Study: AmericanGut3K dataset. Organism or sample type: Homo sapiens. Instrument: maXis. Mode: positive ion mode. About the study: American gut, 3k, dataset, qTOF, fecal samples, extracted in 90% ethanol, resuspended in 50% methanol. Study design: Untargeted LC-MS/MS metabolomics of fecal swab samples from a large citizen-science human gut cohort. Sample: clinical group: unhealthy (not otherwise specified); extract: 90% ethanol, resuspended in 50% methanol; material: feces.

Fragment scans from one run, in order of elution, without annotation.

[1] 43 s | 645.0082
moz = [387.1005, 387.8327, 478.8164, 551.8522, 558.9454, 645.0107];
intensity = [110, 191, 115, 139, 167, 999];

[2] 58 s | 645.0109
moz = [269.0830, 341.2041, 348.7998, 355.8966, 361.7980, 422.2224, 455.9797, 467.0007, 468.7353, 477.7626, 492.1474, 505.1235, 551.7197, 556.8616, 559.8474, 563.8146, 586.1379, 614.7552, 642.9874, 645.0161];
intensity = [82, 91, 128, 78, 119, 73, 151, 73, 73, 187, 100, 160, 87, 128, 73, 87, 110, 82, 155, 999];

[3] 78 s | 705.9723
moz = [228.9135, 340.9138, 376.0372, 428.8261, 452.8506, 475.9862, 512.8569, 519.7071, 524.1318, 525.9370, 573.7791, 617.0629, 622.0340, 629.7678, 632.1321, 644.0111, 645.0204, 666.5610, 666.9661, 705.9723];
intensity = [41, 39, 51, 46, 43, 46, 58, 65, 55, 41, 46, 43, 48, 41, 46, 999, 72, 39, 55, 205];

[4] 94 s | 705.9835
moz = [173.0835, 269.0522, 374.0305, 418.8534, 467.8211, 550.9420, 551.6934, 563.8643, 582.0067, 602.0034, 602.0375, 603.0294, 614.0092, 620.4988, 622.0258, 644.0133, 644.9962, 659.9769, 660.0624, 662.0478, 703.9695, 705.9932];
intensity = [107, 78, 87, 71, 58, 74, 91, 84, 58, 68, 61, 97, 78, 91, 139, 999, 74, 71, 61, 87, 68, 456];

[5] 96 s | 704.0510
moz = [80.9485, 232.9164, 251.0110, 342.0700, 374.9818, 401.8430, 404.8396, 435.0347, 483.9726, 496.9763, 500.1453, 572.7789, 602.0081, 610.0795, 629.3329, 634.1939, 644.0129, 645.0388, 646.1481, 658.6747, 701.8247];
intensity = [84, 38, 52, 44, 44, 44, 42, 38, 36, 61, 40, 40, 146, 38, 54, 33, 999, 113, 40, 71, 33];

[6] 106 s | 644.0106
moz = [165.0211, 331.9605, 342.8478, 350.9438, 426.7955, 445.5055, 487.1075, 531.8101, 540.0190, 544.9780, 545.2729, 581.8954, 582.0288, 597.9492, 616.5667, 638.7722, 641.0018, 641.2370, 641.7651, 644.0121];
intensity = [19, 22, 16, 38, 17, 18, 19, 19, 17, 25, 16, 27, 26, 19, 19, 25, 198, 17, 33, 999];

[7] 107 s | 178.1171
moz = [119.0504, 132.0029, 140.9847, 150.0158];
intensity = [595, 442, 614, 999];

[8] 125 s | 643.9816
moz = [143.0760, 264.0262, 301.0779, 348.9162, 362.9426, 394.9157, 450.8493, 476.9569, 484.0600, 540.0287, 561.9903, 567.0088, 584.8678, 590.9930, 596.5432, 602.0219, 603.0320, 641.1586];
intensity = [317, 254, 270, 333, 301, 380, 317, 285, 618, 365, 301, 270, 491, 428, 380, 999, 317, 254];

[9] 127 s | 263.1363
moz = [124.0359, 133.1036, 181.0009, 184.9637, 226.1074, 227.1293, 235.0924, 261.1298, 263.1381];
intensity = [34, 36, 29, 46, 23, 43, 49, 999, 332];

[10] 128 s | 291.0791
moz = [80.9494, 115.0035, 115.9501, 133.0161, 177.0392, 189.0424, 189.0550, 203.0574, 205.0112, 226.9573, 231.0720, 234.0758, 237.9207, 245.0285, 263.0055, 266.0972, 283.0963, 289.0891, 289.1679, 291.0822];
intensity = [63, 68, 71, 119, 46, 58, 63, 68, 53, 56, 66, 66, 83, 61, 53, 63, 48, 999, 81, 379];

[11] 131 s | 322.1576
moz = [79.0538, 100.9953, 178.0756, 182.9576, 220.9128, 232.0163, 264.9995, 277.1014, 281.9653, 303.1438, 304.1488, 305.1457, 320.2247, 322.1555];
intensity = [110, 142, 75, 89, 139, 78, 78, 135, 146, 999, 149, 85, 68, 231];

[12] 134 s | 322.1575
moz = [156.0546, 171.1228, 232.1763, 235.0832, 240.1192, 265.0931, 275.1585, 283.2663, 290.9432, 294.0966, 295.0516, 298.9907, 299.0849, 303.0508, 303.1415, 304.1404, 320.1052, 320.1933, 322.1529];
intensity = [105, 79, 128, 84, 67, 79, 67, 73, 61, 61, 67, 61, 67, 76, 999, 195, 50, 82, 218];

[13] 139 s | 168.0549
moz = [84.9602, 86.9628, 126.0433, 126.9877, 127.0762, 139.0526, 142.0393, 148.0545, 155.0453, 160.9903, 162.0096, 168.0541];
intensity = [97, 64, 321, 71, 42, 137, 64, 66, 99, 57, 38, 999];

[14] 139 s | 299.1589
moz = [89.0593, 103.0377, 107.0706, 133.0851, 175.0956, 177.1103, 195.1218, 239.1486, 283.1749, 284.1740, 297.1539];
intensity = [276, 44, 22, 242, 21, 112, 36, 45, 999, 57, 35];

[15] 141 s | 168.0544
moz = [84.9607, 110.0670, 117.0367, 120.9766, 125.9840, 126.0453, 133.0325, 139.0516, 143.9954, 145.0157, 146.0422, 150.9987, 151.0217, 163.0271, 168.0546];
intensity = [38, 70, 57, 53, 34, 143, 75, 292, 83, 51, 79, 36, 40, 45, 999];

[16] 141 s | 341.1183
moz = [103.0380, 131.0128, 147.0533, 180.0012, 193.0737, 217.0969, 227.9406, 238.0854, 239.0833, 246.0023, 247.0827, 247.2431, 264.0575, 265.0831, 269.1196, 297.3070, 303.0512, 311.1260, 321.2556, 325.0018, 339.2266, 341.1177];
intensity = [72, 99, 54, 57, 105, 69, 84, 90, 84, 93, 72, 96, 114, 135, 63, 57, 84, 81, 75, 66, 60, 999];

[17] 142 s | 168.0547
moz = [82.0176, 84.9588, 115.0440, 126.0447, 126.9709, 130.0539, 139.0509, 149.9430, 151.0905, 155.0476, 163.0304, 168.0545];
intensity = [93, 141, 55, 193, 74, 93, 180, 74, 90, 145, 151, 999];

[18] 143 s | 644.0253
moz = [193.1124, 285.9831, 292.9476, 324.9482, 361.1282, 412.9817, 413.0162, 431.0307, 452.9728, 461.0422, 475.0117, 475.0682, 516.9702, 536.8331, 547.2574, 567.8854, 573.6523, 581.2321, 602.0427, 641.0064, 641.1860, 641.4986];
intensity = [722, 860, 638, 943, 943, 610, 583, 583, 583, 555, 804, 888, 583, 722, 610, 583, 804, 666, 555, 777, 749, 999];

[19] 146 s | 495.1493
moz = [167.0585, 195.0541, 236.9701, 237.0730, 257.0717, 282.0598, 297.1482, 307.1130, 327.0359, 335.1935, 370.4521, 372.2165, 375.1830, 375.2072, 376.1971, 402.2057, 413.0185, 415.1825, 417.2303, 435.0261, 459.8067, 495.1512];
intensity = [63, 100, 126, 96, 76, 90, 103, 83, 106, 100, 93, 86, 73, 66, 83, 60, 70, 63, 86, 70, 53, 999];

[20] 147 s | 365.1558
moz = [171.1373, 174.1176, 199.0934, 199.1694, 205.0894, 229.0714, 233.0750, 234.7597, 241.0394, 254.7139, 286.9875, 305.1529, 306.1592, 321.0671, 340.8892, 342.9481, 363.1068, 363.1622, 365.1567];
intensity = [26, 27, 30, 26, 36, 21, 20, 36, 24, 30, 23, 124, 37, 25, 20, 23, 28, 999, 405];

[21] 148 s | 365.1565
moz = [305.1551, 363.1625, 365.1608];
intensity = [79, 999, 146];

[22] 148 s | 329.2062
moz = [87.0453, 89.0598, 90.0638, 133.0857, 134.0889, 177.1111, 178.1151, 195.1285, 221.1378, 239.1484, 283.1731, 327.2014];
intensity = [28, 999, 34, 945, 71, 433, 86, 27, 48, 115, 122, 885];

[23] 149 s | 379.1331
moz = [141.9081, 189.0465, 207.0546, 230.0176, 233.0730, 251.0774, 263.1415, 277.0955, 293.0506, 319.1344, 320.1330, 377.0948, 377.1439, 379.1326];
intensity = [21, 30, 29, 29, 43, 32, 28, 23, 20, 186, 62, 22, 999, 558];

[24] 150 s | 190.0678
moz = [91.9973, 123.0833, 124.0282, 126.9492, 133.0336, 135.0504, 139.0511, 146.0618, 161.0634, 163.0266, 166.9814, 167.9790, 181.0391, 190.0703];
intensity = [72, 42, 59, 38, 61, 107, 255, 45, 412, 52, 58, 105, 58, 999];

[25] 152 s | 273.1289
moz = [86.0992, 116.0673, 172.9494, 202.0076, 212.1982, 220.1034, 237.1447, 240.1479, 267.7004, 273.1297];
intensity = [100, 80, 50, 65, 50, 58, 65, 93, 141, 999];

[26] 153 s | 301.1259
moz = [86.0957, 133.0870, 142.9498, 149.9613, 152.1714, 207.0831, 210.9866, 248.2391, 251.0186, 264.9537, 283.1737, 287.8110, 299.1196, 299.2190, 301.1251];
intensity = [55, 46, 49, 41, 28, 46, 65, 48, 37, 46, 62, 48, 37, 30, 999];

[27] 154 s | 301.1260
moz = [99.0456, 143.0449, 176.8649, 227.0824, 247.2281, 250.9223, 251.8523, 254.2478, 255.1241, 255.9758, 259.0888, 266.2545, 296.9106, 301.1257];
intensity = [106, 57, 71, 63, 71, 63, 57, 74, 74, 60, 88, 80, 80, 999];

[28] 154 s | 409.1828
moz = [133.0246, 173.9719, 238.8799, 248.1311, 251.0801, 263.1006, 265.0210, 290.9843, 305.1567, 306.7775, 322.8766, 331.9030, 331.9599, 339.2230, 341.2417, 342.0785, 347.0133, 363.1639, 403.8389, 407.1890, 407.3026, 409.1824];
intensity = [35, 39, 35, 41, 26, 24, 35, 39, 35, 25, 34, 31, 25, 26, 33, 40, 33, 29, 39, 999, 39, 655];

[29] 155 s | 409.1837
moz = [245.0359, 272.9038, 349.1802, 407.0916, 407.1114, 407.1892, 409.1834];
intensity = [21, 22, 20, 26, 29, 999, 839];

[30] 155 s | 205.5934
moz = [100.9920, 141.0915, 148.0542, 156.0818, 159.0429, 161.0634, 163.0228, 176.0101, 181.0413, 181.9530, 183.0790, 187.0284, 189.0482];
intensity = [56, 82, 100, 79, 56, 533, 141, 47, 146, 129, 999, 59, 79];

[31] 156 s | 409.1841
moz = [349.1841, 407.1885, 409.1857];
intensity = [96, 999, 148];

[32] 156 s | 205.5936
moz = [89.0602, 126.0447, 127.0768, 137.9856, 139.0556, 145.0210, 156.0057, 161.0658, 162.0588, 163.0286, 168.9857, 181.0334, 183.0788, 184.0877, 187.0996, 189.0536];
intensity = [266, 247, 257, 238, 152, 238, 219, 942, 305, 247, 257, 247, 999, 352, 209, 305];

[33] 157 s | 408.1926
moz = [349.1827, 350.1892, 408.1904];
intensity = [531, 71, 999];

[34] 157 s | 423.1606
moz = [277.0984, 321.1162, 363.1662, 364.1676, 365.1626, 421.1668, 423.1609];
intensity = [25, 24, 173, 22, 24, 999, 317];

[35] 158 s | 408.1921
moz = [349.1824, 350.1905, 408.1921];
intensity = [654, 76, 999];

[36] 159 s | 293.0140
moz = [101.0269, 114.9232, 142.0071, 161.0592, 171.1377, 176.9348, 182.9858, 236.1013, 247.1621, 291.1355, 291.1845, 291.2298, 293.0164];
intensity = [34, 39, 39, 27, 33, 31, 33, 68, 28, 28, 24, 27, 999];

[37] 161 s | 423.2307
moz = [157.0093, 207.0123, 329.1196, 363.1632, 375.0275, 421.1689];
intensity = [21, 23, 31, 153, 21, 999];

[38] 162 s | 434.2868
moz = [89.0600, 131.0710, 133.0858, 134.0887, 177.1122, 221.1376, 327.2019, 371.2296, 415.2539, 416.2571, 417.2584, 432.2800, 434.2863];
intensity = [299, 21, 326, 21, 198, 72, 37, 35, 999, 232, 55, 298, 24];

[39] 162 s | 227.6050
moz = [89.0582, 124.0845, 137.8852, 146.0244, 152.1200, 161.0639, 163.0319, 177.0532, 181.9469, 183.0758, 189.0421, 192.1107, 195.1011, 199.0413, 205.0888, 207.0506, 215.0349];
intensity = [152, 172, 145, 138, 220, 207, 262, 179, 165, 999, 296, 138, 179, 165, 965, 427, 234];

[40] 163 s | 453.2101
moz = [393.2120, 394.2142, 451.2151, 453.2146];
intensity = [119, 24, 999, 99];

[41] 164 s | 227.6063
moz = [141.0489, 161.0663, 163.0291, 167.1084, 172.9510, 173.1112, 177.0436, 181.0370, 183.0807, 186.9564, 197.0706, 199.0954, 204.9700, 205.0922, 207.0576, 208.0570];
intensity = [397, 576, 538, 269, 231, 346, 205, 320, 359, 243, 384, 384, 384, 794, 999, 346];

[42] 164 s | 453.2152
moz = [393.2103, 394.2118, 451.2152, 453.2160];
intensity = [111, 21, 999, 44];

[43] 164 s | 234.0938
moz = [89.0583, 139.0534, 152.0544, 160.0458, 161.0626, 161.1864, 161.8743, 163.0319, 168.0542, 174.0727, 183.0757, 205.0132, 205.0957, 207.0579, 212.9523, 217.9880, 231.0314, 234.0925];
intensity = [84, 61, 91, 84, 355, 48, 41, 68, 64, 71, 36, 57, 77, 100, 61, 86, 50, 999];

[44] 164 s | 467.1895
moz = [349.1868, 407.1880, 408.1928, 465.1943, 467.1908];
intensity = [35, 169, 43, 999, 186];

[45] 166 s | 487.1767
moz = [167.0662, 169.0389, 189.0406, 237.0341, 242.9245, 246.9434, 255.0876, 283.0955, 299.0553, 301.9395, 310.0421, 359.9973, 361.1840, 385.1453, 387.0786, 402.7779, 423.2191, 429.1688, 430.1767, 461.0162, 484.1649, 487.1753];
intensity = [52, 60, 56, 60, 36, 33, 67, 51, 38, 61, 31, 58, 78, 99, 58, 54, 52, 255, 78, 34, 61, 999];

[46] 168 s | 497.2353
moz = [136.9205, 173.0767, 183.0850, 185.0475, 191.1029, 194.1243, 240.1267, 277.0206, 287.9938, 295.0104, 301.7383, 315.0400, 331.2093, 374.0055, 393.2025, 416.3847, 447.1075, 451.2071, 463.1141, 483.1152, 495.2400, 497.2380];
intensity = [27, 46, 29, 31, 36, 42, 31, 36, 40, 41, 47, 31, 35, 41, 36, 33, 37, 35, 38, 29, 876, 999];

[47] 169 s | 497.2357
moz = [437.2338, 493.2504, 495.2420, 497.2370];
intensity = [86, 22, 999, 578];

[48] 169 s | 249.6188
moz = [124.0881, 125.0888, 127.0050, 139.0503, 155.9728, 160.0537, 161.0664, 181.0374, 182.0334, 183.0806, 189.0479, 205.0842, 207.0548, 211.1329, 225.0640, 227.0586, 227.1047, 228.1028, 233.0733, 234.0915, 236.1593, 239.0772];
intensity = [211, 125, 187, 312, 226, 226, 258, 195, 211, 718, 383, 226, 398, 203, 211, 164, 999, 445, 601, 203, 156, 273];

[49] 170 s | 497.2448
moz = [437.2353, 495.2416, 497.2443];
intensity = [115, 999, 66];

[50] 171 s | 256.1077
moz = [89.0643, 133.0182, 133.0888, 139.0499, 145.0162, 146.0401, 148.0590, 159.0304, 159.0804, 163.0208, 174.0672, 181.0609, 203.0069, 203.0753, 204.0708, 205.0913, 207.0518, 223.0963, 225.0895, 227.1076, 233.0696, 256.1064];
intensity = [80, 40, 153, 201, 52, 132, 107, 61, 63, 55, 90, 88, 44, 42, 61, 174, 78, 84, 73, 300, 99, 999];

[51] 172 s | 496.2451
moz = [353.1862, 404.6682, 437.2368, 438.2414, 468.7304, 476.2838, 494.1290, 496.2456];
intensity = [25, 23, 566, 62, 27, 32, 25, 999];

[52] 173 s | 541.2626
moz = [80.9447, 99.0759, 159.1191, 187.0318, 187.0552, 231.0896, 234.0453, 251.0607, 253.0140, 255.0878, 283.0810, 285.0145, 313.0578, 341.0598, 398.9774, 403.0656, 430.9564, 495.2499, 497.9865, 536.5943, 539.2639, 541.2623];
intensity = [39, 45, 50, 28, 29, 38, 29, 35, 31, 42, 35, 42, 42, 33, 35, 42, 42, 63, 40, 36, 682, 999];

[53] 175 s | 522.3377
moz = [89.0599, 133.0855, 134.0895, 175.0952, 177.1125, 221.1391, 309.1908, 415.2524, 459.2795, 503.3057, 504.3098, 505.3137, 520.3324, 522.3356];
intensity = [352, 384, 23, 25, 216, 53, 22, 31, 32, 999, 200, 45, 820, 54];

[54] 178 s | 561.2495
moz = [87.0461, 89.0599, 90.0641, 107.0713, 117.0923, 131.0715, 133.0851, 134.0889, 135.0973, 175.0988, 177.1123, 221.1373, 309.1862, 353.2164, 397.2439, 459.2824, 503.3105, 520.5141, 547.2570, 547.3315, 548.3396, 561.2542];
intensity = [29, 592, 21, 33, 32, 28, 549, 30, 22, 43, 213, 59, 24, 26, 26, 41, 27, 21, 27, 999, 85, 89];

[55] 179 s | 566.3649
moz = [87.0438, 89.0596, 131.0699, 133.0855, 134.0888, 177.1120, 221.1385, 265.1639, 547.3333, 548.3364, 549.3370, 564.3582, 566.3663];
intensity = [35, 327, 20, 319, 25, 146, 35, 25, 691, 188, 39, 999, 57];

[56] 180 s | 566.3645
moz = [87.0441, 89.0598, 133.0857, 177.1117, 221.1385, 459.2821, 547.3333, 548.3349, 549.3416, 564.3584, 566.3649];
intensity = [42, 309, 372, 165, 27, 24, 679, 159, 26, 999, 72];

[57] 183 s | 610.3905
moz = [87.0444, 89.0601, 90.0640, 133.0856, 177.1124, 221.1387, 591.3585, 592.3615, 593.3611, 608.3850, 610.3930];
intensity = [28, 216, 27, 285, 99, 46, 457, 137, 43, 999, 53];

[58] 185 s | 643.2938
moz = [227.0775, 251.0809, 388.8673, 450.0862, 468.7712, 523.2098, 523.6193, 529.9882, 573.1104, 583.2984, 584.2992, 588.2856, 594.0309, 602.0245, 604.7636, 616.1957, 617.9589, 631.4242, 640.3943, 640.9977, 641.3010, 643.2961];
intensity = [49, 57, 41, 49, 57, 54, 59, 40, 57, 323, 76, 56, 56, 61, 48, 43, 43, 48, 57, 64, 999, 765];

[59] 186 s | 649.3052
moz = [87.0440, 89.0608, 117.0680, 133.0855, 134.0876, 155.0696, 177.1123, 221.1392, 282.1577, 325.1708, 361.1103, 384.2006, 420.0081, 421.8575, 430.2874, 441.2206, 505.6977, 610.4818, 629.2967, 635.3849, 636.3904, 649.3057];
intensity = [60, 698, 54, 999, 153, 49, 259, 80, 47, 43, 43, 44, 50, 47, 46, 44, 47, 54, 49, 779, 301, 543];

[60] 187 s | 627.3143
moz = [185.9464, 225.9295, 289.9572, 292.9450, 312.9355, 320.0644, 333.9515, 338.9470, 389.0037, 415.9760, 416.9662, 479.9973, 491.3510, 569.3193, 570.3177, 571.3206, 607.2888, 623.9559, 624.0343, 624.3615, 625.0330, 627.3209];
intensity = [10, 12, 9, 8, 8, 11, 9, 8, 8, 8, 10, 8, 8, 118, 37, 17, 9, 9, 125, 16, 23, 999];
